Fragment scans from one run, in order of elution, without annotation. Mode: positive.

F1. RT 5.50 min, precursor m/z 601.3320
124.0811(89)
146.0934(84)
166.0904(88)
177.1102(213)
210.1131(104)
221.1421(111)
233.0737(90)
375.2002(111)
429.5153(89)
480.7255(127)
523.8796(89)
599.3215(145)
599.6700(248)
601.3317(1000)

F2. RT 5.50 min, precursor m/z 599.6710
102.0678(553)
117.0646(373)
133.0839(581)
144.0759(714)
146.0958(383)
166.0885(792)
177.1099(1000)
188.1019(866)
196.0895(452)
222.1461(383)
277.1018(364)
305.6864(401)
386.2610(387)
584.6514(401)

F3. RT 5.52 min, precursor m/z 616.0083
133.0843(196)
163.0260(105)
177.1143(199)
183.0588(101)
245.1283(125)
262.1177(155)
349.2775(102)
423.2362(106)
424.4983(103)
482.2322(99)
593.6219(110)
614.0017(246)
614.3288(253)
616.0087(1000)

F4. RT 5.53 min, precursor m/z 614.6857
102.0669(397)
113.0365(363)
124.0800(358)
129.1035(622)
131.0646(353)
133.0812(720)
147.0959(382)
177.1090(1000)
210.1130(583)
221.1385(466)
374.6736(358)
397.9893(353)
407.0492(358)
614.6784(740)

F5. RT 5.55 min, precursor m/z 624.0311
331.9508(27)
353.9572(20)
393.9713(41)
413.9750(24)
455.9884(27)
475.9935(43)
477.9881(52)
540.0060(106)
541.0096(25)
558.0126(46)
622.0292(1000)
624.0308(34)

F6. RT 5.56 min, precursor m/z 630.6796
110.0692(122)
124.0811(82)
133.0856(140)
139.0339(84)
144.0768(157)
173.0766(86)
347.1569(92)
364.1924(90)
422.8391(88)
469.7273(90)
571.2881(82)
628.6786(219)
629.0082(221)
630.6796(1000)

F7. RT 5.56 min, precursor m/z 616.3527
131.0704(387)
133.0869(396)
143.0686(364)
144.0769(595)
146.0931(346)
149.0891(332)
166.0938(1000)
177.1098(770)
178.1142(327)
188.0987(378)
199.1222(493)
419.2309(332)
614.0147(484)
614.6660(488)

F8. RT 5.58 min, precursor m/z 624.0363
393.9699(27)
413.9756(21)
415.9726(29)
455.9862(40)
475.9930(39)
477.9892(49)
540.0057(135)
541.0079(24)
558.0168(46)
622.0297(1000)
624.0352(27)

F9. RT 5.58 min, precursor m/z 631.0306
133.0860(695)
144.0760(625)
166.0691(317)
177.1097(406)
221.1341(328)
233.0626(348)
361.1791(406)
447.2242(297)
481.2617(449)
575.3338(301)
622.0300(449)
628.6791(1000)
628.9984(410)
629.3549(383)

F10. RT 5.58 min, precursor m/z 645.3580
133.0847(175)
161.0348(112)
166.0891(205)
177.1082(142)
183.1423(112)
210.1189(178)
376.0462(129)
460.1877(134)
522.8916(114)
622.0323(130)
642.5522(117)
643.3598(245)
643.6877(190)
645.3591(1000)

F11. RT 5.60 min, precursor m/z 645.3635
102.0653(231)
124.0774(229)
133.0842(497)
149.0899(187)
155.1015(260)
159.0916(231)
166.0893(353)
177.1111(260)
188.1049(229)
210.1143(214)
481.2668(199)
622.0235(187)
643.6690(241)
645.3552(1000)

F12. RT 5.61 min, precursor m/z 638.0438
102.0664(224)
124.0824(188)
133.0846(1000)
166.0870(212)
177.1114(145)
188.0998(210)
232.1308(172)
233.0687(198)
395.9114(130)
413.4747(135)
435.0977(128)
494.3523(133)
545.2697(155)
621.9849(121)

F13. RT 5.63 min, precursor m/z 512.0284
111.0394(456)
129.1090(450)
133.0881(988)
146.0645(519)
160.0463(487)
161.0474(500)
180.0446(443)
212.9484(481)
262.1225(506)
280.0925(601)
393.4600(525)
405.4364(475)
510.2758(1000)
512.0287(816)

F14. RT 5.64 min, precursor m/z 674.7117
110.0711(376)
127.0875(246)
129.1008(228)
133.0835(201)
177.1120(253)
190.7805(170)
195.0596(163)
226.0759(170)
233.0665(251)
622.0081(206)
648.2503(172)
669.3026(255)
672.7144(400)
674.7072(1000)

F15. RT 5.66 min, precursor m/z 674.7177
110.0724(440)
127.0852(478)
133.0865(634)
155.0981(491)
167.0876(500)
177.1123(1000)
223.1439(422)
481.2594(422)
492.2260(349)
544.2531(353)
597.2203(444)
653.0782(483)
657.3715(384)
672.7040(668)

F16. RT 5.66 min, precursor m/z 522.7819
133.0867(603)
138.0360(820)
139.0298(857)
166.0889(640)
177.1128(793)
181.0769(450)
188.1042(466)
189.0431(476)
196.0817(487)
240.1155(1000)
262.1259(508)
277.0893(487)
331.1628(476)
522.7831(920)

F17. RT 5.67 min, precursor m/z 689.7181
133.0867(433)
144.0734(201)
166.0920(227)
177.1107(288)
223.1022(139)
298.1477(166)
481.2727(146)
529.9601(137)
566.2806(205)
622.0159(242)
687.3915(161)
687.7083(279)
688.0401(260)
689.7151(1000)

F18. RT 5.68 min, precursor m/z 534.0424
102.0658(658)
124.0770(674)
144.0798(743)
152.0590(674)
166.0892(952)
177.1132(663)
218.0990(738)
233.0675(561)
251.0779(556)
262.1288(615)
303.1077(551)
532.2848(893)
532.5334(802)
534.0442(1000)

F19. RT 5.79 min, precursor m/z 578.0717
120.0834(364)
133.0854(724)
144.0749(811)
166.0892(1000)
174.0684(749)
177.1109(458)
210.1161(407)
218.0978(418)
221.1342(360)
277.0949(327)
523.2619(331)
551.3072(364)
576.3142(436)
578.0635(673)

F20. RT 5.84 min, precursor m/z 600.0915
124.0783(158)
133.0855(1000)
144.0759(646)
152.0597(176)
174.0810(182)
177.1103(388)
199.0954(138)
254.1462(141)
277.0926(147)
375.2011(147)
419.2219(150)
598.3340(165)
598.5801(186)
600.0851(563)

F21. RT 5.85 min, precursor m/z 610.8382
102.0667(472)
111.0415(299)
133.0837(900)
139.0338(209)
141.0522(287)
144.0768(489)
166.0888(294)
174.0728(292)
177.1103(234)
207.0483(241)
233.0737(256)
284.1372(219)
609.3257(304)
610.8349(1000)

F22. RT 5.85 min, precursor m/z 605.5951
89.0600(208)
124.0819(412)
133.0842(1000)
144.0777(629)
145.0198(273)
166.0901(286)
177.1118(516)
188.0996(282)
210.1159(219)
221.1385(345)
262.1239(314)
349.1777(204)
375.2074(239)
393.2003(299)

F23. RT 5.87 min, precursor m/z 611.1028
102.0675(625)
124.0790(448)
133.0857(1000)
134.0894(232)
137.0625(313)
144.0752(449)
146.0925(736)
155.0970(222)
175.0962(180)
177.1109(737)
196.0867(202)
581.3096(229)
609.3307(204)
609.5757(232)

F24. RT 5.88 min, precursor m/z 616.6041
102.0673(559)
133.0861(871)
144.0761(599)
146.0913(476)
166.0896(631)
177.1102(1000)
178.1118(366)
188.1027(452)
232.1309(322)
233.0744(263)
254.1410(279)
393.2082(294)
525.2868(283)
540.0051(346)

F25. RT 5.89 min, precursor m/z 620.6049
133.0859(139)
177.1115(150)
331.9519(221)
353.9540(126)
393.9698(275)
413.9788(198)
415.9715(151)
455.9879(259)
457.9821(147)
475.9952(262)
477.9872(486)
540.0054(1000)
541.0093(220)
558.0169(424)

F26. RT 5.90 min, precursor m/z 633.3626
102.0659(391)
124.0818(282)
131.0577(239)
133.0851(1000)
144.0735(482)
146.0919(323)
152.0604(273)
155.0991(260)
166.0892(374)
177.1104(720)
188.1031(286)
210.1119(358)
221.1384(236)
303.1369(210)

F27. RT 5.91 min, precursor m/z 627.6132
102.0668(476)
124.0795(623)
133.0874(1000)
140.0279(311)
144.0775(691)
155.1036(245)
166.0900(480)
168.1041(414)
177.1121(854)
188.0997(354)
196.0801(307)
232.1255(335)
243.1142(295)
613.3430(229)

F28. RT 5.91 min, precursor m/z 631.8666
102.0663(252)
117.0896(155)
124.0801(309)
133.0854(1000)
144.0750(236)
146.0921(460)
155.0965(304)
166.0826(235)
174.0688(246)
177.1100(487)
221.1390(162)
262.1269(148)
331.1755(134)
445.8989(138)

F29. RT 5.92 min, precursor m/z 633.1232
102.0667(302)
124.0798(277)
133.0851(1000)
144.0759(340)
146.0927(127)
155.0624(100)
155.0982(387)
166.0913(108)
177.1103(502)
178.1141(133)
188.1013(203)
196.0906(99)
221.1427(206)
631.6194(119)

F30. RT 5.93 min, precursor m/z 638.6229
102.0666(433)
124.0796(893)
133.0853(1000)
144.0732(289)
146.0692(231)
146.0928(275)
155.1024(239)
166.0911(560)
177.1108(799)
188.1023(398)
210.1123(238)
221.1390(303)
254.1405(308)
613.3303(259)

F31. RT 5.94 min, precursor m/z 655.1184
124.0799(299)
133.0854(804)
134.0854(196)
144.0752(248)
146.0932(446)
166.0880(376)
177.1122(616)
188.1024(374)
207.1117(191)
210.1176(263)
221.1382(209)
613.3529(181)
653.3748(374)
655.1146(1000)

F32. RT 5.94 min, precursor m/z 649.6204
102.0679(308)
124.0794(235)
133.0849(1000)
144.0770(523)
146.0944(220)
155.0963(241)
166.0883(557)
177.1114(544)
183.0613(174)
190.1194(170)
210.1173(202)
221.1365(554)
262.1205(166)
437.2267(183)

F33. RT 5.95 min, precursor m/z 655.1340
102.0672(483)
124.0803(324)
133.0863(1000)
134.0860(180)
144.0748(202)
146.0940(354)
155.0969(294)
166.0886(266)
175.0854(166)
177.1118(592)
188.1029(319)
265.1602(150)
419.2311(150)
653.3566(199)

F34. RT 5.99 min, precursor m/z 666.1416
102.0670(408)
117.0882(175)
124.0808(335)
133.0853(1000)
144.0748(301)
146.0939(206)
155.0974(328)
166.0897(209)
177.1108(528)
196.0825(131)
221.1356(268)
240.1091(163)
622.0303(336)
664.6154(140)

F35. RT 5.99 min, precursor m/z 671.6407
102.0666(542)
124.0806(397)
133.0848(914)
140.0258(283)
143.0644(275)
144.0780(947)
146.0929(475)
155.0999(273)
166.0892(939)
175.0932(381)
177.1100(1000)
188.1013(562)
232.1254(450)
657.3640(271)

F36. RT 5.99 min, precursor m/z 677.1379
102.0656(285)
124.0806(330)
133.0854(1000)
134.0904(116)
144.0761(165)
146.0926(283)
155.1002(130)
166.0897(215)
177.1121(402)
218.0947(110)
221.1369(102)
227.1033(103)
254.1358(92)
675.3633(90)

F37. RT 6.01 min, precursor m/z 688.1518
102.0660(307)
117.0887(227)
124.0802(619)
133.0854(1000)
144.0748(232)
146.0931(274)
155.0966(381)
159.0921(118)
166.0898(266)
177.1116(493)
188.1003(191)
221.1359(115)
254.1392(139)
686.6248(238)

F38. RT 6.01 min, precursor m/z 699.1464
102.0675(330)
124.0792(313)
133.0855(964)
144.0753(460)
146.0937(217)
155.0978(272)
166.0892(291)
168.1049(152)
177.1106(729)
188.1026(251)
210.1144(226)
221.1365(215)
697.6359(165)
699.1402(1000)

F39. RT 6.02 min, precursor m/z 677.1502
102.0680(527)
110.0728(182)
117.0881(250)
124.0815(520)
133.0850(1000)
134.0898(250)
144.0784(293)
146.0937(451)
168.1024(263)
177.1113(671)
178.1144(172)
190.1182(226)
232.1258(167)
675.3862(331)

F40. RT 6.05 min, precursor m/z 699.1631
102.0657(263)
124.0817(291)
133.0857(1000)
134.0929(138)
144.0741(215)
146.0928(291)
155.1008(277)
166.0902(197)
168.1029(184)
174.0727(166)
177.1099(805)
188.1034(249)
221.1354(160)
697.6279(143)

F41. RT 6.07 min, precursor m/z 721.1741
102.0672(437)
124.0805(438)
133.0851(1000)
144.0768(282)
146.0918(554)
155.0967(354)
166.0871(235)
168.1045(322)
177.1111(705)
210.1161(164)
221.1340(239)
232.1283(207)
719.4098(183)
719.6542(198)

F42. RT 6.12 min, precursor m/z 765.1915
102.0672(465)
113.0584(121)
124.0796(446)
133.0854(1000)
134.0895(124)
144.0742(334)
146.0925(300)
155.0997(218)
166.0880(221)
177.1114(741)
188.1008(226)
221.1381(135)
232.1286(138)
265.1616(139)

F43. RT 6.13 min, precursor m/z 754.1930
102.0677(400)
124.0801(438)
133.0854(1000)
144.0762(459)
146.0919(371)
155.0954(317)
166.0862(395)
177.1114(858)
178.1151(129)
188.1003(266)
210.1124(123)
221.1349(291)
232.1241(158)
752.6737(250)

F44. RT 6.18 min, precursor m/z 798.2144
102.0669(250)
124.0796(395)
131.0718(178)
133.0855(1000)
144.0752(468)
146.0948(172)
155.0987(159)
166.0869(211)
168.1070(230)
175.0942(194)
177.1115(707)
210.1135(167)
265.1601(173)
796.6898(229)

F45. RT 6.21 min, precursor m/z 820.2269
102.0659(327)
124.0809(322)
133.0854(1000)
134.0896(127)
144.0762(273)
146.0934(250)
166.0891(304)
177.1108(590)
188.1028(235)
210.1150(259)
221.1367(159)
232.1263(129)
254.1410(181)
818.7097(149)

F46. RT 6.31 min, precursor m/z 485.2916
102.0677(580)
124.0818(701)
131.0585(1000)
133.0860(874)
137.0619(618)
144.0752(526)
152.0551(494)
174.0703(886)
177.1101(466)
188.1008(595)
196.0827(785)
233.0704(607)
240.1127(534)
403.2125(499)

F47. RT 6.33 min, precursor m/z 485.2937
102.0672(546)
124.0805(347)
133.0854(908)
144.0778(404)
146.0918(354)
152.0587(618)
161.0665(384)
166.0890(514)
174.0731(516)
177.1115(1000)
196.0825(450)
233.0673(359)
277.0948(569)
447.7364(383)

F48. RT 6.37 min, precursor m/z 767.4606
102.0671(397)
117.0890(267)
124.0794(291)
133.0860(1000)
144.0745(937)
146.0927(429)
155.0975(296)
166.0890(550)
168.1072(301)
177.1124(532)
193.1096(187)
210.1120(282)
221.1371(318)
232.1287(217)

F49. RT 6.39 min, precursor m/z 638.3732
102.0667(499)
124.0803(406)
133.0851(1000)
144.0760(473)
146.0928(420)
155.0985(160)
166.0875(373)
168.1046(162)
174.0715(189)
177.1119(573)
188.1030(270)
221.1366(152)
233.0687(145)
262.1210(193)

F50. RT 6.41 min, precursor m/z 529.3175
102.0672(481)
124.0809(445)
131.0613(617)
133.0855(1000)
146.0916(319)
152.0567(468)
166.0880(307)
174.0711(493)
177.1117(758)
188.1031(359)
189.0469(327)
196.0846(368)
218.0983(396)
277.0936(331)

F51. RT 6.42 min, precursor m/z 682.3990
102.0673(442)
124.0797(324)
133.0850(1000)
144.0766(479)
146.0934(354)
166.0881(230)
177.1130(430)
188.1014(383)
199.0951(155)
210.1148(164)
221.1353(257)
232.1295(141)
679.3668(156)
679.7367(192)

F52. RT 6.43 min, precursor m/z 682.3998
102.0666(324)
124.0804(247)
133.0851(1000)
144.0760(411)
146.0925(350)
155.0954(180)
166.0888(266)
168.1051(181)
177.1105(746)
188.1024(238)
190.1192(191)
210.1161(228)
569.3211(171)
622.0240(198)

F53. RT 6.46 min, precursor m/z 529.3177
102.0659(915)
124.0807(542)
133.0856(1000)
144.0766(436)
152.0599(365)
174.0718(407)
177.1118(566)
188.1030(385)
207.0511(410)
221.1344(323)
233.0683(292)
277.0935(428)
331.1740(296)
482.2627(285)

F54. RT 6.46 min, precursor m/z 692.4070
102.0675(890)
124.0799(479)
131.0579(334)
133.0859(1000)
137.0636(307)
144.0758(896)
146.0924(530)
155.0971(256)
168.1045(284)
175.0916(368)
177.1105(782)
188.1021(620)
221.1338(355)
254.1434(307)

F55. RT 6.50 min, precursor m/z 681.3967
102.0671(466)
124.0813(339)
133.0858(1000)
144.0749(623)
146.0940(349)
155.0993(239)
166.0855(389)
168.1061(220)
177.1104(637)
188.0995(473)
210.1139(391)
232.1284(213)
254.1369(236)
622.0303(670)

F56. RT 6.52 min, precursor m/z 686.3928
102.0651(388)
124.0797(239)
133.0852(1000)
144.0764(731)
146.0898(553)
166.0910(302)
177.1123(673)
188.1013(331)
190.0910(228)
235.7926(315)
463.2435(247)
622.0269(212)
623.0403(210)
639.3499(220)

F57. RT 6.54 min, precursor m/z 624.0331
133.0870(25)
331.9540(23)
393.9708(39)
455.9847(24)
475.9918(24)
477.9895(54)
540.0044(120)
558.0172(55)
622.0291(1000)
624.0297(35)

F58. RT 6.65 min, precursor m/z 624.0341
393.9720(35)
413.9743(23)
455.9847(32)
475.9894(35)
477.9889(73)
540.0042(138)
541.0106(21)
558.0148(54)
622.0292(1000)
624.0351(28)

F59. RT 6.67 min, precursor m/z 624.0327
393.9701(28)
413.9792(22)
415.9722(25)
455.9852(39)
475.9931(33)
477.9884(41)
540.0056(155)
558.0165(48)
622.0289(1000)
624.0335(34)

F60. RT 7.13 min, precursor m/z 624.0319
393.9706(29)
455.9863(28)
475.9937(38)
477.9881(64)
540.0066(134)
558.0165(49)
622.0286(1000)
624.0406(20)

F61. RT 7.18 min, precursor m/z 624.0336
393.9690(23)
413.9764(32)
415.9711(30)
455.9883(29)
475.9934(36)
477.9890(66)
540.0048(122)
541.0067(25)
558.0151(48)
622.0289(1000)
624.0322(36)

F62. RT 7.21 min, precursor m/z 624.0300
393.9688(33)
413.9754(27)
415.9710(22)
455.9911(20)
475.9956(22)
477.9901(47)
540.0049(159)
558.0162(62)
622.0291(1000)
624.0306(37)

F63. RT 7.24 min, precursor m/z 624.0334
331.9549(23)
351.9568(27)
393.9701(31)
413.9759(21)
475.9951(30)
477.9909(49)
540.0063(140)
558.0177(43)
622.0293(1000)
624.0376(28)

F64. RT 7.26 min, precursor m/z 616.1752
110.0684(111)
120.0768(171)
360.8539(105)
486.8319(96)
493.1966(105)
511.9001(99)
522.5594(107)
535.8777(102)
557.1623(564)
558.1642(469)
559.1637(158)
599.3428(96)
614.1724(132)
616.1755(1000)

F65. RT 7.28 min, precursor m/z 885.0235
120.0798(942)
129.1030(915)
173.1270(490)
187.1430(467)
188.1024(437)
199.0707(425)
201.1243(432)
216.0937(520)
317.1416(550)
348.1520(507)
575.7914(415)
716.4431(585)
823.5103(1000)
824.0048(542)

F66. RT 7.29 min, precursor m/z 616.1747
205.0691(49)
276.9934(70)
284.1406(58)
319.1969(68)
323.0102(55)
529.0303(49)
543.1445(57)
557.1642(605)
558.1658(279)
559.1671(70)
572.1824(61)
607.2814(59)
614.1870(130)
616.1763(1000)

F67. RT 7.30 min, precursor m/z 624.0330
331.9526(28)
393.9680(29)
413.9753(28)
415.9704(28)
455.9857(25)
475.9910(34)
477.9875(47)
540.0052(121)
558.0173(44)
622.0292(1000)

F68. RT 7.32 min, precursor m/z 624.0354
331.9500(21)
393.9684(29)
415.9727(22)
455.9862(25)
475.9961(36)
477.9884(49)
540.0058(161)
541.0064(26)
558.0147(43)
622.0285(1000)
624.0303(29)

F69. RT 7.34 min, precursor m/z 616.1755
307.8719(17)
330.2614(16)
378.8608(16)
498.1581(43)
543.1457(47)
555.1664(21)
556.1571(26)
556.1969(19)
557.1617(388)
558.1627(182)
559.1624(40)
601.1320(19)
614.1834(58)
616.1761(1000)

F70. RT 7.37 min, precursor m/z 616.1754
111.0730(13)
391.2720(12)
498.1472(28)
538.9828(13)
543.1330(14)
544.1500(13)
555.1661(33)
556.1735(14)
557.1615(435)
558.1639(144)
559.1718(49)
593.2145(18)
614.1765(46)
616.1761(1000)

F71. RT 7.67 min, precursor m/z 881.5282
120.0798(1000)
129.0990(364)
159.0740(354)
187.1463(325)
199.0715(419)
201.1191(294)
213.0801(273)
227.0958(266)
231.0927(273)
286.1414(342)
400.1843(299)
764.9069(278)
771.4158(282)
823.4994(431)

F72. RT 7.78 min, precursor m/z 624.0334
393.9717(34)
413.9768(22)
415.9720(21)
455.9885(34)
475.9935(43)
477.9904(50)
540.0042(141)
541.0045(24)
558.0195(52)
622.0290(1000)
624.0341(32)

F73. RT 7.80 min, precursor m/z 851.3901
120.0816(76)
129.1011(120)
159.0929(77)
169.0989(73)
171.1132(74)
185.1245(83)
201.0872(87)
284.1003(69)
350.2172(67)
437.1924(1000)
438.1931(297)
439.1971(122)
559.2456(71)
813.1164(90)

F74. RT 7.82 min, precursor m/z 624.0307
331.9482(29)
351.9587(21)
393.9699(31)
413.9763(27)
415.9675(28)
455.9858(29)
475.9942(34)
477.9871(59)
540.0040(120)
558.0129(75)
622.0285(1000)
624.0345(33)

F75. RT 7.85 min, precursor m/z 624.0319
393.9686(34)
415.9719(20)
455.9852(25)
475.9932(32)
477.9896(68)
540.0065(155)
558.0135(48)
622.0289(1000)

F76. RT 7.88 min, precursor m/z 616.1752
111.0750(93)
121.0800(125)
133.0820(90)
140.0801(90)
332.8926(92)
365.9186(95)
388.9645(96)
427.9207(91)
540.4947(106)
555.1556(109)
557.1636(564)
558.1674(134)
614.1816(149)
616.1758(1000)

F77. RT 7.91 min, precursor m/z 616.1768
124.0788(116)
196.0895(118)
225.1522(108)
352.9807(119)
372.4002(109)
391.3036(113)
457.0080(121)
495.4503(118)
557.1655(689)
557.2365(111)
558.1669(392)
569.8761(109)
614.1764(161)
616.1767(1000)

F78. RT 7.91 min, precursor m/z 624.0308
393.9703(44)
415.9747(26)
455.9869(39)
475.9936(29)
477.9893(55)
540.0064(132)
541.0072(25)
558.0175(59)
622.0289(1000)
624.0352(44)

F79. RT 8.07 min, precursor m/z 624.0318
331.9515(24)
393.9693(36)
413.9774(25)
415.9728(26)
455.9865(33)
475.9945(41)
477.9883(57)
540.0051(123)
558.0145(56)
622.0285(1000)
624.0332(27)

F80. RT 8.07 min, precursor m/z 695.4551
110.0657(155)
237.0045(89)
252.0691(94)
257.1565(89)
283.1852(96)
285.1982(89)
301.9155(107)
473.4048(89)
588.0485(92)
606.9282(92)
612.8409(93)
628.3640(90)
628.6434(96)
695.4546(1000)

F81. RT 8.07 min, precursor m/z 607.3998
133.0819(148)
213.0891(102)
230.9223(108)
324.9660(99)
335.4100(101)
355.3025(113)
388.3954(116)
416.8849(108)
416.9336(119)
436.9800(107)
465.9947(101)
520.2913(99)
535.9281(105)
607.3982(1000)

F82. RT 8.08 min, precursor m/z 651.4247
186.1250(92)
260.1107(101)
260.9202(114)
379.4421(108)
399.9687(102)
416.3162(114)
427.2702(95)
431.6834(92)
436.0694(96)
464.4707(106)
474.5661(132)
475.0388(95)
558.8360(99)
651.4269(1000)

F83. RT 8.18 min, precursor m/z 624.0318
269.9349(22)
331.9545(26)
393.9719(35)
413.9789(21)
415.9730(27)
455.9881(32)
475.9962(40)
477.9916(60)
540.0060(142)
558.0179(46)
622.0297(1000)
624.0305(38)

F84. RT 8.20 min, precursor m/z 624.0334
351.9597(21)
393.9713(44)
413.9774(23)
455.9874(24)
475.9932(31)
477.9898(55)
540.0081(156)
558.0165(47)
622.0295(1000)
624.0318(24)

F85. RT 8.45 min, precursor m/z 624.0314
393.9684(51)
413.9781(28)
455.9859(26)
477.9876(73)
540.0063(161)
541.0101(20)
558.0136(47)
622.0292(1000)

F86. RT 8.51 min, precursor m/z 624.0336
331.9525(24)
393.9698(36)
413.9761(29)
415.9747(22)
455.9851(21)
475.9939(66)
477.9889(56)
540.0052(131)
541.0074(22)
558.0168(44)
622.0295(1000)
624.0305(39)

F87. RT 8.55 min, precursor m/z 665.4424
195.1097(55)
243.1039(60)
285.9519(63)
310.1006(62)
378.9502(49)
393.9103(58)
424.4449(57)
456.3658(59)
476.0154(51)
495.9378(57)
536.0391(52)
555.9327(54)
622.0269(160)
665.4429(1000)

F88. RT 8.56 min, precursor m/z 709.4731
187.1338(105)
231.1161(86)
257.2397(91)
265.9467(86)
345.1758(91)
350.1261(91)
426.2797(102)
427.8509(90)
434.2430(102)
553.1254(90)
614.9815(86)
673.3848(86)
679.4097(119)
709.4756(1000)

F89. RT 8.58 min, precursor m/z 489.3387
97.0657(102)
173.8946(88)
240.9367(84)
269.8656(84)
269.9637(123)
280.0727(87)
294.9059(93)
318.8000(93)
323.8946(87)
341.8672(101)
365.1485(86)
367.3594(94)
416.9748(87)
489.3390(1000)

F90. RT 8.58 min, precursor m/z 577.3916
78.8821(106)
105.1082(84)
146.9825(82)
241.0139(93)
317.0470(96)
345.9196(93)
357.1172(87)
394.0132(119)
436.4482(88)
436.8517(91)
481.3106(86)
491.2423(84)
509.7234(84)
577.3928(1000)

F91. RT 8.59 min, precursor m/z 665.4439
129.0945(109)
327.1371(121)
340.1435(116)
342.0107(136)
343.2965(119)
401.3077(116)
406.3349(109)
425.5201(121)
480.3287(116)
508.6096(126)
518.8901(118)
530.8346(136)
622.0223(201)
665.4437(1000)

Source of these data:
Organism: Homo sapiens
Mass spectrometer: maXis
Preparation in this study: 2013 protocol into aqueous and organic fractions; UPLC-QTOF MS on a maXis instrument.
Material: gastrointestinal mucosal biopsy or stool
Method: aqueous extract, maXis
Data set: Human dataset
Repository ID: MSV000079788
